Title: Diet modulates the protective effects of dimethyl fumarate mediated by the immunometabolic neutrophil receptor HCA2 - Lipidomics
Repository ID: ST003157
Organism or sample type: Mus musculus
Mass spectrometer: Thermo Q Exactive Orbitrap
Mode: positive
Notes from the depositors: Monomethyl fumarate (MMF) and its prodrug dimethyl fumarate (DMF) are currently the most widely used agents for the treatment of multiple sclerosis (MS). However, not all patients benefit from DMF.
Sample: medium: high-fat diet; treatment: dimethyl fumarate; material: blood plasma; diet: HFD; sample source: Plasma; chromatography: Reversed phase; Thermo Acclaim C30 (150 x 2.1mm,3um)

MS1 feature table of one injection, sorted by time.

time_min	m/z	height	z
15.44	1010.611	2.5e5	1
15.44	850.572	2.4e5	1
15.44	524.371	1.9e5	-
15.44	622.614	1.8e5	-
15.49	866.664	5.2e6	1
15.49	970.727	2.1e6	1
15.49	1619.328	9.4e5	1
15.49	888.646	8.8e5	1
15.49	992.709	3.4e5	1
15.49	654.640	3.1e5	1
15.49	956.634	2.8e5	1
15.49	1014.691	1.8e5	-
15.54	850.668	3.1e6	1
15.54	906.260	2.9e6	1
15.54	868.678	2.5e6	1
15.54	971.643	1.3e6	1
15.54	1039.631	8.9e5	1
15.54	872.651	6.4e5	1
15.54	890.661	4.2e5	-
15.54	669.620	3.0e5	1
15.54	1053.647	2.6e5	1
15.54	851.640	2.1e5	-
15.57	903.655	3.4e6	1
15.57	1107.618	6.4e5	1
15.57	920.646	4.2e5	1
15.57	893.626	3.8e5	-
15.57	1175.606	3.8e5	1
15.57	813.766	3.7e5	1
15.57	961.613	2.2e5	-
15.57	1121.636	2.2e5	1
15.57	562.520	2.2e5	1
15.60	902.700	6.3e5	1
15.60	827.671	5.2e5	1
15.60	864.685	4.9e5	1
15.60	685.552	2.2e5	-
15.60	758.643	2.2e5	1
15.60	1243.594	2.0e5	1
15.60	988.631	1.9e5	-
15.60	813.750	1.8e5	-
15.62	685.438	3.2e5	1
